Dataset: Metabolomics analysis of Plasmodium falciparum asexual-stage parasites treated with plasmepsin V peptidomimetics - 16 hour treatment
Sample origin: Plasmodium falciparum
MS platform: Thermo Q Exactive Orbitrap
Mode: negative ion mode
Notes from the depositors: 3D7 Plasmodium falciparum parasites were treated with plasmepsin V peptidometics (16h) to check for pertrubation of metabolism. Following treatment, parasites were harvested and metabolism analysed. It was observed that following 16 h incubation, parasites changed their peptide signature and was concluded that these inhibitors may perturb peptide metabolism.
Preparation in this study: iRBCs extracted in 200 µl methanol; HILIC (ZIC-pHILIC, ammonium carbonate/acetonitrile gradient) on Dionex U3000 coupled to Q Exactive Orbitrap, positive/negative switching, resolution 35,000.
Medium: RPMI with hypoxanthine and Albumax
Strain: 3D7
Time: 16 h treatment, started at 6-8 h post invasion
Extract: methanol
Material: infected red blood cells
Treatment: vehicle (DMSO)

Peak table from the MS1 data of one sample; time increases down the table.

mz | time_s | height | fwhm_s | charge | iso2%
145.082 | 890 | 2.1e5 | 13 | - | -
458.842 | 890 | 1.6e5 | 14 | - | -
620.800 | 890 | 1.4e5 | 11 | - | -
316.056 | 890 | 1.1e5 | 11 | - | -
145.039 | 890 | 9.1e4 | 6 | - | -
658.756 | 890 | 7.0e4 | 16 | - | -
116.974 | 891 | 9.5e4 | 8 | - | -
116.943 | 891 | 8.7e4 | 4 | - | -
354.012 | 891 | 8.1e4 | 11 | - | -
758.714 | 891 | 5.8e4 | 12 | - | -
596.754 | 891 | 5.6e4 | 10 | - | -
160.922 | 891 | 4.8e4 | 13 | - | -
145.042 | 892 | 1.5e5 | 13 | - | -
391.967 | 892 | 7.9e4 | 10 | - | -
132.015 | 892 | 7.0e4 | 14 | - | -
491.923 | 892 | 4.5e4 | 6 | - | -
487.101 | 893 | 6.0e4 | 14 | - | -
132.020 | 895 | 6.8e4 | 12 | - | -
267.072 | 896 | 2.5e5 | 15 | - | -
208.962 | 896 | 1.6e5 | 13 | - | -
88.040 | 896 | 1.4e5 | 14 | - | -
115.004 | 896 | 1.3e5 | 15 | - | -
309.897 | 896 | 1.1e5 | 11 | - | -
507.810 | 896 | 8.8e4 | 12 | - | -
501.778 | 896 | 6.1e4 | 11 | - | -
303.024 | 896 | 5.4e4 | 9 | - | -
378.936 | 896 | 5.2e4 | 8 | - | -
407.855 | 897 | 1.8e5 | 13 | - | -
645.725 | 897 | 7.6e4 | 11 | - | -
269.943 | 898 | 1.9e5 | 15 | - | -
231.987 | 898 | 1.1e5 | 14 | - | -
545.766 | 898 | 9.0e4 | 12 | - | -
363.865 | 898 | 8.5e4 | 11 | - | -
227.951 | 898 | 7.5e4 | 14 | - | -
467.014 | 898 | 7.1e4 | 11 | - | -
447.809 | 898 | 6.4e4 | 11 | - | -
547.765 | 898 | 5.9e4 | 9 | - | -
745.681 | 898 | 5.3e4 | 10 | - | -
445.811 | 899 | 1.5e5 | 13 | - | -
132.049 | 899 | 1.1e5 | 4 | - | -
